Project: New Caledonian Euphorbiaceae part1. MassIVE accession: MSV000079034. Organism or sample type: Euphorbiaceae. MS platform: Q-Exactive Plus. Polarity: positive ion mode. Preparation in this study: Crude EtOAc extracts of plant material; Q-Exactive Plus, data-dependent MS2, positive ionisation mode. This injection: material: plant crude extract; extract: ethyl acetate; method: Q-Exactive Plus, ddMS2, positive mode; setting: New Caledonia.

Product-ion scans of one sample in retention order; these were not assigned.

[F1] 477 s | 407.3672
407.368 | 43 / 173.132 | 32 / 161.132 | 42 / 159.117 | 39 / 149.133 | 37 / 147.117 | 34 / 135.117 | 50 / 133.101 | 39 / 123.117 | 49 / 121.101 | 60 / 119.086 | 37 / 109.101 | 88 / 107.086 | 56 / 95.086 | 100 / 93.070 | 34 / 83.086 | 37 / 81.070 | 99 / 69.070 | 77

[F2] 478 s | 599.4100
233.154 | 65 / 171.117 | 27 / 167.107 | 73 / 159.117 | 35 / 157.101 | 55 / 149.096 | 30 / 145.101 | 73 / 143.086 | 30 / 133.101 | 51 / 131.086 | 37 / 121.101 | 100 / 119.086 | 72 / 109.102 | 34 / 107.086 | 48 / 105.070 | 48 / 95.086 | 31 / 93.070 | 70 / 81.070 | 43

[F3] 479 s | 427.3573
177.163 | 35 / 161.132 | 23 / 159.117 | 22 / 149.132 | 31 / 147.117 | 29 / 137.132 | 25 / 135.117 | 43 / 133.101 | 32 / 123.117 | 25 / 121.101 | 62 / 119.085 | 31 / 109.101 | 71 / 107.086 | 46 / 95.086 | 100 / 85.065 | 27 / 81.070 | 52 / 69.070 | 30 / 63.955 | 27

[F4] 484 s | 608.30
608.297 | 47 / 576.271 | 3 / 575.268 | 4 / 549.279 | 9 / 548.276 | 85 / 547.272 | 100 / 519.243 | 3 / 505.219 | 4 / 488.257 | 3 / 487.251 | 3 / 474.239 | 4 / 473.236 | 5 / 462.238 | 11 / 461.234 | 23 / 460.226 | 14 / 459.217 | 4 / 447.216 | 4 / 433.243 | 3

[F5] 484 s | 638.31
588.270 | 14 / 587.267 | 23 / 561.279 | 7 / 560.275 | 70 / 559.272 | 100 / 549.289 | 8 / 531.245 | 7 / 515.245 | 7 / 504.254 | 6 / 503.245 | 9 / 499.213 | 6 / 486.247 | 8 / 485.235 | 12 / 474.238 | 11 / 473.234 | 24 / 459.214 | 8 / 311.295 | 9 / 283.264 | 8

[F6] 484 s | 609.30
609.299 | 25 / 580.307 | 3 / 579.255 | 2 / 576.270 | 4 / 550.280 | 3 / 549.278 | 39 / 548.275 | 100 / 547.274 | 7 / 506.220 | 4 / 488.255 | 3 / 474.239 | 5 / 463.241 | 4 / 462.237 | 16 / 461.230 | 14 / 460.222 | 5 / 448.221 | 3 / 447.214 | 2 / 434.244 | 3

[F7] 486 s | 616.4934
173.132 | 28 / 161.132 | 37 / 159.117 | 39 / 147.117 | 40 / 145.101 | 47 / 135.117 | 38 / 133.101 | 58 / 121.101 | 76 / 119.086 | 68 / 109.101 | 66 / 107.086 | 79 / 105.070 | 71 / 95.086 | 73 / 93.070 | 86 / 81.070 | 100 / 79.055 | 25 / 69.070 | 44 / 67.055 | 31

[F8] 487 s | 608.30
608.294 | 48 / 578.250 | 3 / 575.266 | 4 / 549.277 | 11 / 548.273 | 86 / 547.270 | 100 / 519.240 | 3 / 505.218 | 4 / 474.239 | 4 / 473.232 | 5 / 462.236 | 11 / 461.231 | 21 / 460.224 | 14 / 459.215 | 4 / 447.214 | 4 / 178.058 | 4 / 177.054 | 30 / 145.028 | 11

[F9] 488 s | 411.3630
161.132 | 15 / 159.117 | 18 / 147.117 | 16 / 135.117 | 13 / 133.101 | 19 / 121.102 | 16 / 109.101 | 20 / 107.086 | 18 / 105.070 | 12 / 97.102 | 18 / 95.086 | 30 / 93.070 | 14 / 83.086 | 100 / 81.070 | 30 / 71.086 | 16 / 69.071 | 50 / 57.071 | 19 / 55.055 | 26

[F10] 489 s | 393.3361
135.117 | 14 / 121.101 | 19 / 119.086 | 20 / 113.096 | 24 / 111.081 | 16 / 109.102 | 23 / 107.086 | 17 / 105.070 | 15 / 97.102 | 15 / 97.065 | 45 / 95.086 | 100 / 95.050 | 13 / 93.070 | 68 / 83.086 | 24 / 81.070 | 38 / 79.055 | 16 / 69.071 | 32 / 67.055 | 19

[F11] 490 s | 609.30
609.297 | 9 / 576.267 | 2 / 550.279 | 3 / 549.276 | 38 / 548.273 | 100 / 547.272 | 7 / 520.275 | 2 / 474.237 | 3 / 463.239 | 3 / 462.235 | 14 / 461.229 | 11 / 460.222 | 5 / 434.241 | 3 / 63.954 | 3

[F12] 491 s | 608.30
608.294 | 19 / 579.292 | 2 / 575.267 | 3 / 549.276 | 8 / 548.273 | 82 / 547.270 | 100 / 487.249 | 2 / 474.240 | 3 / 473.235 | 3 / 462.234 | 10 / 461.231 | 19 / 460.224 | 12 / 459.217 | 2 / 447.215 | 3 / 433.240 | 3 / 177.054 | 3

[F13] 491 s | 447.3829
205.123 | 11 / 177.091 | 66 / 166.094 | 20 / 165.091 | 100 / 164.083 | 29 / 149.096 | 27 / 137.096 | 37 / 137.059 | 25 / 131.085 | 38 / 109.101 | 17 / 97.101 | 14 / 95.086 | 19 / 85.101 | 14 / 83.086 | 19 / 81.070 | 17 / 71.086 | 27 / 69.070 | 25 / 57.070 | 36

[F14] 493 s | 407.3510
179.107 | 100 / 161.096 | 42 / 147.117 | 34 / 135.117 | 42 / 133.101 | 61 / 123.117 | 40 / 123.044 | 63 / 121.101 | 37 / 109.101 | 57 / 107.086 | 71 / 95.086 | 75 / 93.070 | 36 / 85.102 | 34 / 83.086 | 42 / 81.070 | 57 / 71.086 | 46 / 69.071 | 57 / 57.071 | 63

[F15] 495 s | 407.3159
179.107 | 100 / 161.096 | 49 / 147.117 | 6 / 135.117 | 26 / 133.101 | 55 / 123.117 | 8 / 123.044 | 7 / 121.101 | 9 / 121.065 | 13 / 119.086 | 9 / 109.101 | 13 / 107.086 | 48 / 105.070 | 9 / 95.086 | 17 / 93.070 | 20 / 81.070 | 13 / 69.070 | 12 / 57.071 | 7

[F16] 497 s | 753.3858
735.374 | 13 / 703.348 | 39 / 676.356 | 23 / 675.354 | 100 / 665.369 | 13 / 603.297 | 22 / 575.263 | 23 / 531.237 | 14 / 517.222 | 13 / 515.244 | 23 / 513.227 | 15 / 504.252 | 15 / 503.244 | 55 / 499.210 | 13 / 488.259 | 26 / 485.233 | 15 / 473.234 | 34 / 459.216 | 16

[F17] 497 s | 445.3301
445.332 | 100 / 165.091 | 46 / 145.101 | 36 / 133.101 | 27 / 121.101 | 26 / 119.086 | 33 / 109.101 | 31 / 107.086 | 35 / 105.070 | 27 / 95.086 | 40 / 95.050 | 20 / 93.070 | 24 / 83.086 | 32 / 81.070 | 50 / 71.086 | 20 / 69.070 | 44 / 64.084 | 39 / 57.071 | 29

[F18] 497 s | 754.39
704.351 | 33 / 703.350 | 35 / 676.358 | 82 / 675.353 | 100 / 603.295 | 26 / 576.267 | 18 / 575.262 | 27 / 531.239 | 19 / 515.243 | 22 / 513.229 | 16 / 504.250 | 41 / 503.244 | 68 / 499.213 | 17 / 488.259 | 36 / 485.234 | 20 / 474.239 | 24 / 473.233 | 45 / 459.216 | 18

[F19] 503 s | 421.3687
403.357 | 57 / 375.363 | 71 / 161.096 | 44 / 155.070 | 58 / 139.039 | 44 / 137.060 | 72 / 109.102 | 59 / 97.101 | 51 / 95.086 | 96 / 93.070 | 46 / 89.060 | 53 / 85.101 | 42 / 83.086 | 79 / 83.050 | 88 / 81.070 | 70 / 71.086 | 68 / 69.070 | 100 / 57.071 | 88

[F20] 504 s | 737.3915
737.390 | 19 / 678.373 | 23 / 677.370 | 100 / 649.376 | 7 / 621.307 | 8 / 605.313 | 10 / 593.276 | 4 / 575.263 | 5 / 547.271 | 5 / 517.259 | 7 / 515.245 | 5 / 487.251 | 5 / 473.234 | 14 / 462.240 | 9 / 461.233 | 17 / 460.224 | 5 / 459.215 | 6 / 447.217 | 10

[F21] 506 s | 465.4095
201.164 | 37 / 173.133 | 35 / 161.132 | 50 / 159.117 | 40 / 149.133 | 48 / 147.117 | 50 / 135.117 | 50 / 133.101 | 48 / 123.117 | 45 / 121.101 | 73 / 119.086 | 44 / 109.101 | 86 / 107.086 | 61 / 105.070 | 33 / 95.086 | 100 / 93.070 | 46 / 81.070 | 98 / 69.070 | 47

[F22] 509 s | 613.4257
173.133 | 42 / 171.117 | 46 / 159.117 | 62 / 157.101 | 51 / 147.117 | 55 / 145.101 | 100 / 135.117 | 40 / 133.101 | 90 / 131.086 | 43 / 121.102 | 80 / 119.086 | 87 / 109.102 | 56 / 107.086 | 68 / 105.070 | 77 / 95.086 | 72 / 93.070 | 77 / 81.071 | 95 / 67.055 | 45

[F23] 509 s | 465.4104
187.148 | 32 / 175.148 | 31 / 163.148 | 37 / 161.132 | 47 / 159.116 | 31 / 149.132 | 44 / 147.116 | 42 / 135.117 | 55 / 133.101 | 40 / 123.117 | 42 / 121.101 | 78 / 119.086 | 39 / 109.101 | 92 / 107.086 | 61 / 95.086 | 100 / 93.070 | 48 / 81.070 | 91 / 69.070 | 49

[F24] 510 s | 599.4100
599.412 | 100 / 173.132 | 12 / 167.106 | 12 / 159.117 | 12 / 157.101 | 15 / 147.117 | 11 / 145.101 | 20 / 133.101 | 20 / 121.101 | 31 / 119.086 | 23 / 109.101 | 20 / 107.086 | 22 / 105.070 | 23 / 95.086 | 20 / 95.049 | 12 / 93.070 | 22 / 89.060 | 15 / 81.071 | 19

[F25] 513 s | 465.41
161.132 | 47 / 159.116 | 38 / 149.132 | 38 / 147.117 | 40 / 135.117 | 48 / 133.101 | 40 / 123.117 | 45 / 121.101 | 57 / 119.085 | 33 / 109.101 | 79 / 107.086 | 56 / 95.086 | 93 / 93.070 | 41 / 83.086 | 30 / 81.070 | 100 / 69.070 | 50 / 64.015 | 32 / 57.071 | 29

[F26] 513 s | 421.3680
403.356 | 26 / 207.137 | 24 / 195.138 | 26 / 181.122 | 19 / 153.091 | 15 / 141.054 | 16 / 139.075 | 100 / 123.080 | 13 / 109.101 | 24 / 97.101 | 28 / 95.086 | 37 / 89.060 | 15 / 85.102 | 14 / 83.086 | 36 / 81.070 | 36 / 71.086 | 25 / 69.070 | 42 / 57.071 | 32

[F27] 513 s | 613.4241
613.422 | 55 / 173.132 | 43 / 171.117 | 40 / 159.116 | 62 / 157.101 | 44 / 145.101 | 94 / 135.117 | 46 / 133.101 | 70 / 131.086 | 45 / 121.101 | 77 / 119.086 | 100 / 109.101 | 65 / 107.086 | 70 / 105.070 | 68 / 95.086 | 69 / 93.070 | 71 / 89.060 | 60 / 81.070 | 80

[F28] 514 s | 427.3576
427.352 | 14 / 409.346 | 8 / 165.091 | 6 / 159.117 | 6 / 147.117 | 6 / 121.101 | 9 / 109.101 | 11 / 107.086 | 10 / 97.102 | 15 / 95.086 | 14 / 93.070 | 7 / 83.086 | 100 / 81.070 | 27 / 71.086 | 10 / 69.070 | 45 / 64.050 | 9 / 57.071 | 16 / 55.055 | 27

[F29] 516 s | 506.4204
383.330 | 44 / 205.122 | 47 / 187.111 | 73 / 173.096 | 57 / 159.116 | 33 / 137.060 | 84 / 123.117 | 38 / 109.101 | 54 / 107.086 | 39 / 97.101 | 41 / 95.086 | 89 / 93.070 | 33 / 85.102 | 42 / 83.086 | 67 / 81.070 | 100 / 71.086 | 73 / 69.070 | 56 / 57.070 | 85

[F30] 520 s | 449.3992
431.389 | 52 / 403.393 | 74 / 193.158 | 29 / 179.143 | 34 / 165.127 | 30 / 165.091 | 60 / 151.111 | 38 / 139.075 | 100 / 137.096 | 42 / 135.117 | 27 / 119.086 | 30 / 109.101 | 29 / 97.101 | 59 / 95.086 | 38 / 83.086 | 62 / 71.086 | 40 / 69.070 | 42 / 57.071 | 50

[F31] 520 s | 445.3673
165.091 | 100 / 165.054 | 22 / 164.083 | 54 / 151.075 | 34 / 139.075 | 94 / 137.059 | 46 / 111.117 | 22 / 109.101 | 29 / 107.085 | 30 / 97.101 | 55 / 95.086 | 56 / 93.070 | 29 / 83.086 | 63 / 81.070 | 55 / 71.086 | 53 / 69.070 | 91 / 57.070 | 69 / 55.055 | 31

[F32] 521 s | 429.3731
429.373 | 63 / 411.363 | 38 / 311.295 | 67 / 175.112 | 57 / 165.091 | 82 / 159.117 | 35 / 135.117 | 32 / 109.101 | 48 / 107.086 | 31 / 97.102 | 40 / 95.086 | 100 / 85.102 | 30 / 83.086 | 30 / 81.070 | 92 / 71.086 | 46 / 69.070 | 57 / 64.048 | 46 / 57.071 | 61

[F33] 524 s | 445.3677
179.070 | 100 / 175.112 | 24 / 165.091 | 88 / 151.075 | 27 / 139.075 | 43 / 137.060 | 93 / 135.081 | 23 / 125.060 | 27 / 109.101 | 33 / 107.086 | 27 / 97.102 | 42 / 95.086 | 50 / 83.086 | 66 / 81.070 | 45 / 71.086 | 51 / 69.070 | 81 / 57.071 | 68 / 55.055 | 25

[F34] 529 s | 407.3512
193.122 | 11 / 175.111 | 12 / 137.060 | 20 / 125.060 | 100 / 123.117 | 13 / 119.086 | 11 / 109.102 | 19 / 99.044 | 95 / 97.101 | 20 / 95.086 | 34 / 89.060 | 15 / 85.102 | 12 / 83.086 | 30 / 81.070 | 35 / 71.086 | 25 / 69.070 | 35 / 64.016 | 22 / 57.071 | 27

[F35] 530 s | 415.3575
205.122 | 9 / 191.106 | 23 / 177.091 | 23 / 163.075 | 6 / 151.075 | 100 / 150.067 | 10 / 149.096 | 8 / 135.080 | 10 / 121.101 | 11 / 119.086 | 7 / 109.101 | 8 / 107.086 | 10 / 95.086 | 15 / 93.070 | 7 / 81.070 | 16 / 71.086 | 9 / 69.070 | 8 / 57.071 | 14

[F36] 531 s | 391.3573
391.357 | 29 / 251.200 | 13 / 237.185 | 14 / 209.153 | 24 / 195.138 | 38 / 181.122 | 56 / 167.106 | 62 / 153.091 | 35 / 149.023 | 34 / 139.075 | 20 / 137.096 | 27 / 125.060 | 100 / 97.101 | 16 / 85.102 | 16 / 83.086 | 21 / 71.086 | 35 / 69.070 | 22 / 57.071 | 43

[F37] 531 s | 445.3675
403.357 | 16 / 309.278 | 16 / 179.070 | 22 / 177.091 | 100 / 165.091 | 20 / 165.054 | 25 / 151.075 | 21 / 139.075 | 40 / 137.059 | 33 / 97.101 | 25 / 95.086 | 19 / 85.101 | 16 / 83.086 | 33 / 81.070 | 21 / 71.086 | 33 / 69.070 | 48 / 57.070 | 43 / 55.055 | 17

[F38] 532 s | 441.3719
271.242 | 18 / 175.148 | 24 / 161.132 | 32 / 149.132 | 25 / 147.116 | 28 / 137.132 | 43 / 135.117 | 40 / 133.101 | 35 / 123.116 | 37 / 121.101 | 56 / 119.085 | 26 / 111.117 | 20 / 109.101 | 81 / 107.086 | 50 / 95.086 | 100 / 93.070 | 24 / 81.070 | 44 / 69.070 | 40

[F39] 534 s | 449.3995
431.388 | 44 / 403.393 | 61 / 193.159 | 32 / 179.143 | 25 / 165.091 | 38 / 151.112 | 28 / 139.075 | 100 / 137.096 | 39 / 135.117 | 25 / 109.101 | 28 / 97.102 | 61 / 95.086 | 31 / 85.102 | 25 / 83.086 | 52 / 81.070 | 25 / 71.086 | 40 / 69.071 | 40 / 57.071 | 43

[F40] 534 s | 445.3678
165.091 | 25 / 165.055 | 25 / 139.075 | 100 / 121.101 | 19 / 111.117 | 21 / 109.102 | 27 / 107.086 | 33 / 97.102 | 43 / 95.086 | 48 / 93.070 | 26 / 85.102 | 19 / 83.086 | 52 / 81.070 | 52 / 71.086 | 32 / 69.071 | 74 / 63.910 | 18 / 57.071 | 50 / 55.055 | 24

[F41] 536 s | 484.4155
147.117 | 15 / 145.101 | 18 / 135.117 | 26 / 133.102 | 20 / 121.102 | 37 / 119.086 | 27 / 110.097 | 81 / 109.101 | 37 / 108.081 | 17 / 107.086 | 48 / 105.071 | 23 / 96.081 | 15 / 95.086 | 65 / 93.070 | 48 / 89.060 | 24 / 81.070 | 100 / 69.071 | 68 / 67.055 | 22

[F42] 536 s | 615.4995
259.206 | 45 / 149.133 | 43 / 147.117 | 67 / 135.117 | 56 / 133.101 | 65 / 121.101 | 78 / 119.086 | 58 / 109.102 | 69 / 107.086 | 71 / 105.070 | 45 / 95.086 | 100 / 93.070 | 79 / 89.060 | 97 / 83.086 | 60 / 81.070 | 89 / 79.055 | 43 / 69.071 | 61 / 67.055 | 67

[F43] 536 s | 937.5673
659.270 | 10 / 641.260 | 14 / 615.278 | 10 / 600.254 | 18 / 599.249 | 72 / 581.239 | 25 / 573.264 | 16 / 572.261 | 100 / 571.254 | 83 / 555.260 | 33 / 541.244 | 15 / 538.252 | 15 / 537.249 | 66 / 533.217 | 14 / 527.269 | 12 / 511.232 | 8 / 500.240 | 8 / 499.233 | 8

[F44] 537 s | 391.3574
391.357 | 26 / 265.216 | 12 / 223.169 | 13 / 209.153 | 20 / 195.138 | 35 / 181.122 | 50 / 167.106 | 51 / 153.091 | 27 / 149.023 | 25 / 139.075 | 17 / 137.096 | 27 / 125.060 | 100 / 97.101 | 14 / 85.102 | 15 / 83.086 | 21 / 71.086 | 28 / 69.070 | 19 / 57.071 | 38

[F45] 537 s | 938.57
641.259 | 13 / 615.282 | 8 / 600.252 | 31 / 599.250 | 56 / 582.242 | 10 / 581.239 | 17 / 573.266 | 36 / 572.261 | 100 / 571.255 | 76 / 556.262 | 17 / 555.261 | 29 / 541.243 | 15 / 538.254 | 28 / 537.250 | 51 / 528.271 | 11 / 527.269 | 12 / 500.238 | 9 / 499.232 | 9

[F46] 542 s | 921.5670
643.271 | 19 / 626.264 | 9 / 625.261 | 42 / 594.239 | 12 / 593.235 | 58 / 584.255 | 10 / 583.251 | 30 / 582.242 | 8 / 575.224 | 8 / 566.244 | 21 / 565.240 | 100 / 555.259 | 13 / 549.246 | 27 / 537.246 | 30 / 533.214 | 9 / 519.235 | 17 / 509.212 | 9 / 493.219 | 8

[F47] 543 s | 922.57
644.276 | 9 / 643.274 | 17 / 626.266 | 21 / 625.263 | 39 / 594.240 | 31 / 593.237 | 51 / 584.256 | 17 / 583.252 | 29 / 566.245 | 54 / 565.242 | 100 / 555.262 | 12 / 550.251 | 13 / 549.247 | 30 / 538.250 | 15 / 537.248 | 31 / 533.216 | 10 / 520.244 | 9 / 519.237 | 21

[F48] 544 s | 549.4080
311.293 | 36 / 173.132 | 25 / 171.116 | 23 / 159.116 | 23 / 157.101 | 30 / 147.117 | 25 / 145.101 | 52 / 135.117 | 26 / 133.101 | 42 / 131.085 | 33 / 121.101 | 100 / 119.086 | 63 / 109.101 | 36 / 107.086 | 56 / 105.070 | 65 / 95.086 | 62 / 93.070 | 60 / 81.070 | 52

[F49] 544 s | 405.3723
405.373 | 56 / 279.232 | 21 / 265.216 | 20 / 223.169 | 34 / 209.154 | 58 / 195.138 | 78 / 181.122 | 82 / 167.107 | 49 / 153.091 | 29 / 151.112 | 39 / 139.075 | 100 / 97.102 | 25 / 85.102 | 22 / 83.086 | 29 / 71.086 | 40 / 69.070 | 28 / 64.094 | 20 / 57.071 | 43

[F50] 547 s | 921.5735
644.279 | 23 / 643.276 | 100 / 625.266 | 69 / 611.251 | 19 / 594.244 | 14 / 593.240 | 60 / 584.260 | 35 / 583.255 | 100 / 582.246 | 24 / 566.248 | 20 / 565.245 | 96 / 555.264 | 34 / 551.230 | 14 / 549.250 | 25 / 538.254 | 17 / 537.250 | 68 / 533.219 | 15 / 509.218 | 25

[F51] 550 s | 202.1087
202.109 | 12 / 179.093 | 6 / 175.097 | 2 / 162.087 | 5 / 161.082 | 100 / 159.117 | 3 / 145.101 | 3 / 134.071 | 3 / 121.063 | 4 / 120.056 | 15 / 119.060 | 2 / 93.045 | 6 / 79.030 | 4 / 68.050 | 3

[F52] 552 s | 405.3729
405.372 | 41 / 265.216 | 8 / 237.185 | 9 / 223.169 | 12 / 209.153 | 19 / 195.138 | 24 / 181.122 | 31 / 167.107 | 34 / 153.091 | 50 / 139.075 | 100 / 127.075 | 8 / 111.081 | 40 / 95.086 | 44 / 93.070 | 58 / 85.102 | 17 / 71.086 | 26 / 67.055 | 8 / 57.071 | 27

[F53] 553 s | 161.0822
161.082 | 100 / 138.066 | 6 / 134.072 | 22 / 133.101 | 6 / 133.064 | 6 / 121.064 | 56 / 120.056 | 64 / 119.086 | 13 / 119.061 | 7 / 107.061 | 6 / 105.070 | 13 / 96.045 | 5 / 95.061 | 7 / 93.045 | 29 / 80.038 | 9 / 79.030 | 21 / 68.050 | 14 / 67.030 | 4

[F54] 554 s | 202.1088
202.109 | 12 / 179.093 | 5 / 175.097 | 3 / 162.086 | 5 / 161.082 | 100 / 159.117 | 3 / 145.101 | 4 / 134.072 | 4 / 121.064 | 4 / 120.056 | 15 / 119.061 | 3 / 95.061 | 3 / 93.045 | 5 / 79.030 | 5 / 64.024 | 9

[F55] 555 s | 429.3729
219.137 | 6 / 205.122 | 14 / 191.106 | 13 / 177.091 | 16 / 175.111 | 7 / 166.094 | 5 / 165.091 | 100 / 164.083 | 4 / 163.111 | 17 / 149.096 | 11 / 95.086 | 7 / 85.102 | 9 / 83.086 | 4 / 81.070 | 7 / 71.086 | 17 / 69.070 | 5 / 64.086 | 4 / 57.071 | 21

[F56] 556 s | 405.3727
405.373 | 31 / 251.200 | 6 / 223.169 | 10 / 209.153 | 19 / 195.138 | 23 / 181.122 | 29 / 167.106 | 33 / 157.086 | 8 / 153.091 | 41 / 139.075 | 100 / 127.075 | 7 / 111.081 | 34 / 95.086 | 35 / 93.070 | 43 / 85.102 | 16 / 71.086 | 24 / 67.055 | 6 / 57.071 | 23

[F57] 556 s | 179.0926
179.093 | 14 / 162.102 | 3 / 161.082 | 4 / 138.102 | 7 / 137.082 | 100 / 136.087 | 9 / 121.101 | 3 / 120.056 | 4 / 110.071 | 9 / 97.076 | 2 / 97.040 | 19 / 96.056 | 3 / 95.061 | 26 / 81.070 | 2 / 68.050 | 6 / 56.014 | 25

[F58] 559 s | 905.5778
628.286 | 20 / 627.282 | 100 / 626.275 | 28 / 609.271 | 3 / 596.260 | 5 / 595.257 | 20 / 568.265 | 18 / 567.261 | 95 / 566.252 | 4 / 565.250 | 2 / 554.250 | 2 / 553.246 | 4 / 535.236 | 4 / 526.258 | 2 / 507.241 | 6 / 495.237 | 3 / 494.231 | 5 / 493.224 | 7

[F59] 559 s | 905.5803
629.289 | 7 / 628.285 | 55 / 627.282 | 100 / 626.275 | 23 / 596.259 | 12 / 595.256 | 17 / 569.269 | 6 / 568.264 | 51 / 567.261 | 93 / 566.253 | 3 / 554.250 | 3 / 553.246 | 4 / 535.236 | 3 / 508.245 | 3 / 507.240 | 6 / 495.236 | 4 / 494.229 | 7 / 493.224 | 7

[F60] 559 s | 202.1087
202.110 | 13 / 179.093 | 5 / 162.087 | 5 / 161.082 | 100 / 145.101 | 4 / 134.072 | 5 / 121.064 | 4 / 120.056 | 15 / 119.061 | 3 / 95.061 | 3 / 93.045 | 5 / 79.030 | 5 / 68.050 | 3 / 63.922 | 9
